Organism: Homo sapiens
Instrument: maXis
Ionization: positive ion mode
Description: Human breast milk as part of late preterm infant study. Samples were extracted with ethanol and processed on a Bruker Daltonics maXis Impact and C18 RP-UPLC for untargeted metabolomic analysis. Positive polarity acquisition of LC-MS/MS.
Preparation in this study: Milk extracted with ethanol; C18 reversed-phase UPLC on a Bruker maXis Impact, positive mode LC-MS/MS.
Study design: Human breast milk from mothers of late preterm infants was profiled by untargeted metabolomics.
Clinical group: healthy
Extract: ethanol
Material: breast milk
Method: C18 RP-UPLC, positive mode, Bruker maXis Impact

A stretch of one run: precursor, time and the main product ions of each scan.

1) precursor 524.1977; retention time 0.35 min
masses <- c(182.0804, 165.0544, 136.0749, 123.0434, 183.0843, 166.0574, 147.0437, 137.0776, 119.0483, 184.0728)
heights <- c(1000, 883, 712, 113, 106, 99, 81, 71, 49, 46)

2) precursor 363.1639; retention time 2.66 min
masses <- c(363.1623, 305.1554, 149.0215)
heights <- c(1000, 275, 54)

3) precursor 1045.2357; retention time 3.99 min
masses <- c(372.1525, 243.1077, 485.2353, 572.3299, 784.9401, 426.2340, 862.4799, 572.8283, 701.8829, 785.4443)
heights <- c(1000, 879, 849, 577, 540, 520, 500, 478, 470, 433)

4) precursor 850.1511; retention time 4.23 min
masses <- c(438.2350, 226.1204, 323.1703, 439.2363, 511.2876, 624.3757, 183.1482, 436.2596, 227.1031, 227.1243)
heights <- c(1000, 300, 243, 229, 193, 193, 159, 144, 129, 128)

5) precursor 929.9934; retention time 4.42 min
masses <- c(336.1538, 337.1558, 233.1294, 261.1228, 239.1004, 547.2946, 546.2957, 660.3779, 469.2620, 548.2969)
heights <- c(1000, 281, 195, 175, 144, 136, 78, 78, 74, 74)

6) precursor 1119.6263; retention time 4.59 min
masses <- c(341.1806, 226.1177, 183.1458, 211.1433, 310.2115, 1051.5975, 213.1599, 905.4917, 342.1859, 354.1748)
heights <- c(1000, 717, 357, 300, 286, 234, 230, 214, 201, 199)

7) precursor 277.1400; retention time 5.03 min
masses <- c(201.0458, 219.0559, 173.0513, 202.0489, 220.0624, 277.1409)
heights <- c(1000, 533, 87, 76, 70, 68)

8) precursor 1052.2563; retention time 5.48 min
masses <- c(226.1168, 183.1495, 323.1733, 436.2545, 203.1220, 211.1451, 354.1769, 624.3724, 169.1319, 511.2881)
heights <- c(1000, 764, 550, 538, 522, 416, 384, 382, 362, 322)

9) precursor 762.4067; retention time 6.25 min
masses <- c(516.3084, 517.3118, 546.3190, 152.0694, 276.0630, 438.2997, 564.3329, 220.0356, 122.0588, 188.0909)
heights <- c(1000, 292, 208, 200, 104, 98, 86, 84, 82, 64)

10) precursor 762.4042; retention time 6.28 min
masses <- c(516.3082, 517.3111, 276.0623, 546.3208, 152.0700, 220.0368, 122.0592, 564.3302, 438.2963, 140.0691)
heights <- c(1000, 317, 145, 133, 117, 109, 108, 90, 66, 56)

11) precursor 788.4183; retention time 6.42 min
masses <- c(542.3255, 543.3309, 220.0365, 122.0597, 572.3353, 276.0648, 152.0687, 464.3169, 590.3448, 544.3301)
heights <- c(1000, 384, 190, 185, 149, 140, 124, 89, 85, 71)

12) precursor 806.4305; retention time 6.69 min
masses <- c(560.3353, 341.3039, 561.3377, 542.3224, 152.0703, 342.3069, 590.3492, 806.4318, 608.3563, 562.3442)
heights <- c(1000, 704, 369, 234, 200, 188, 141, 116, 102, 91)
